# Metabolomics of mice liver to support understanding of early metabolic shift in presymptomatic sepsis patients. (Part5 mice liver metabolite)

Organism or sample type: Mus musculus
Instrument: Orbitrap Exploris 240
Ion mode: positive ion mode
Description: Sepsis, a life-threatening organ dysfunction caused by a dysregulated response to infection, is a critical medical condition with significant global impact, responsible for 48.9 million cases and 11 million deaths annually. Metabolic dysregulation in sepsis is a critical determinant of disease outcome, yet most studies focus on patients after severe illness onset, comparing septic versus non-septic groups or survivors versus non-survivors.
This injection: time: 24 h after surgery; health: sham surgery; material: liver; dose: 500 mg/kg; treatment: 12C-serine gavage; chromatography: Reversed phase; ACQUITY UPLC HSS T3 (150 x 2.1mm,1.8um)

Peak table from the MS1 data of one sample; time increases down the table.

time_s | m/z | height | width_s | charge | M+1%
796 | 177.956 | 6.3e4 | 3 | - | -
796 | 207.174 | 6.2e4 | 11 | - | -
796 | 470.812 | 7.6e5 | 3 | - | -
796 | 507.793 | 6.7e5 | 3 | - | -
796 | 521.773 | 5.5e5 | 3 | - | -
796 | 294.920 | 4.0e5 | 3 | - | -
796 | 719.706 | 1.3e5 | 6 | - | -
796 | 131.070 | 7.2e4 | 48 | - | -
796 | 213.160 | 7.0e4 | 12 | - | -
796 | 89.964 | 6.8e4 | 7 | - | -
797 | 584.473 | 2.6e5 | 10 | 1 | 37
797 | 152.969 | 6.8e4 | 11 | - | -
797 | 73.969 | 6.2e4 | 9 | - | -
797 | 237.185 | 6.1e4 | 12 | - | -
798 | 520.333 | 1.0e5 | 34 | - | -
798 | 197.117 | 7.8e4 | 8 | - | -
798 | 579.362 | 7.4e4 | 9 | - | -
798 | 139.075 | 7.2e4 | 24 | - | -
798 | 256.300 | 6.5e4 | 7 | - | -
798 | 540.447 | 3.2e5 | 10 | 1 | 31
798 | 279.232 | 7.8e4 | 64 | - | -
798 | 127.112 | 7.4e4 | 41 | - | -
798 | 760.463 | 7.2e4 | 5 | - | -
798 | 642.567 | 7.1e4 | 6 | - | -
798 | 415.211 | 7.0e4 | 44 | - | -
798 | 129.048 | 6.7e4 | 11 | - | -
798 | 469.329 | 6.6e4 | 9 | - | -
798 | 158.118 | 6.2e4 | 7 | - | -
799 | 477.301 | 9.4e4 | 18 | - | -
799 | 565.855 | 7.8e4 | 32 | - | -
799 | 135.102 | 7.1e4 | 25 | - | -
799 | 319.284 | 6.7e4 | 17 | - | -
800 | 656.495 | 8.6e4 | 5 | - | -
800 | 315.253 | 7.1e4 | 13 | - | -
800 | 106.086 | 6.4e4 | 20 | - | -
800 | 448.350 | 6.2e4 | 4 | - | -
800 | 595.371 | 7.7e4 | 9 | - | -
800 | 431.777 | 7.4e4 | 5 | - | -
800 | 619.527 | 7.2e4 | 18 | - | -
800 | 230.890 | 6.7e4 | 7 | - | -
800 | 183.174 | 6.1e4 | 19 | - | -
801 | 172.170 | 6.3e4 | 6 | - | -
802 | 496.421 | 3.1e5 | 10 | 1 | 31
802 | 326.147 | 9.4e4 | 14 | - | -
802 | 472.780 | 7.9e4 | 24 | - | -
802 | 177.956 | 6.7e4 | 3 | - | -
802 | 573.359 | 6.3e4 | 9 | - | -
802 | 365.303 | 6.8e4 | 18 | - | -
802 | 609.381 | 6.6e4 | 3 | - | -
802 | 215.164 | 6.5e4 | 7 | - | -
803 | 612.468 | 9.2e4 | 13 | - | -
803 | 230.183 | 6.8e4 | 26 | - | -
803 | 336.326 | 6.7e4 | 6 | - | -
803 | 330.008 | 6.6e4 | 4 | - | -
803 | 282.204 | 6.1e4 | 9 | - | -
804 | 193.122 | 8.1e4 | 43 | - | -
804 | 288.290 | 7.2e4 | 10 | - | -
804 | 246.178 | 6.9e4 | 55 | - | -
804 | 88.022 | 6.5e4 | 6 | - | -
804 | 125.032 | 7.5e4 | 53 | - | -
804 | 168.102 | 6.8e4 | 12 | - | -
804 | 522.597 | 6.6e4 | 36 | - | -
804 | 225.185 | 6.4e4 | 7 | - | -
804 | 380.337 | 6.3e4 | 15 | - | -
806 | 376.313 | 8.1e4 | 9 | - | -
806 | 376.817 | 7.2e4 | 5 | - | -
806 | 551.345 | 6.8e4 | 5 | - | -
806 | 452.395 | 2.4e5 | 10 | - | -
806 | 244.191 | 7.3e4 | 18 | - | -
807 | 600.697 | 7.8e4 | 18 | - | -
807 | 229.143 | 6.1e4 | 9 | - | -
808 | 408.368 | 1.2e5 | 10 | - | -
808 | 134.959 | 9.0e4 | 178 | - | -
808 | 103.050 | 8.8e4 | 135 | - | -
808 | 518.812 | 7.0e4 | 7 | - | -
808 | 109.065 | 6.9e4 | 14 | - | -
808 | 619.527 | 6.9e4 | 9 | - | -
808 | 760.463 | 6.3e4 | 11 | - | -
808 | 187.096 | 6.2e4 | 21 | - | -
809 | 233.175 | 6.9e4 | 12 | - | -
809 | 184.133 | 6.2e4 | 3 | - | -
809 | 568.442 | 1.2e5 | 14 | - | -
809 | 297.242 | 7.8e4 | 36 | - | -
809 | 135.969 | 7.4e4 | 5 | - | -
809 | 512.416 | 6.3e4 | 6 | - | -
811 | 88.022 | 6.8e4 | 33 | - | -
811 | 300.290 | 6.6e4 | 12 | - | -
811 | 181.987 | 6.1e4 | 7 | - | -
812 | 427.391 | 2.0e5 | 7 | - | -
812 | 543.842 | 7.7e4 | 21 | - | -
812 | 481.891 | 7.5e4 | 14 | - | -
812 | 143.107 | 6.1e4 | 12 | - | -
813 | 85.101 | 8.8e4 | 8 | - | -
813 | 270.279 | 7.2e4 | 5 | - | -
813 | 350.326 | 6.0e4 | 19 | - | -
813 | 303.289 | 1.4e5 | 12 | - | -
813 | 114.066 | 8.4e4 | 47 | - | -
813 | 246.178 | 7.0e4 | 12 | - | -
814 | 315.134 | 7.5e4 | 33 | - | -
814 | 439.379 | 6.5e4 | 15 | - | -
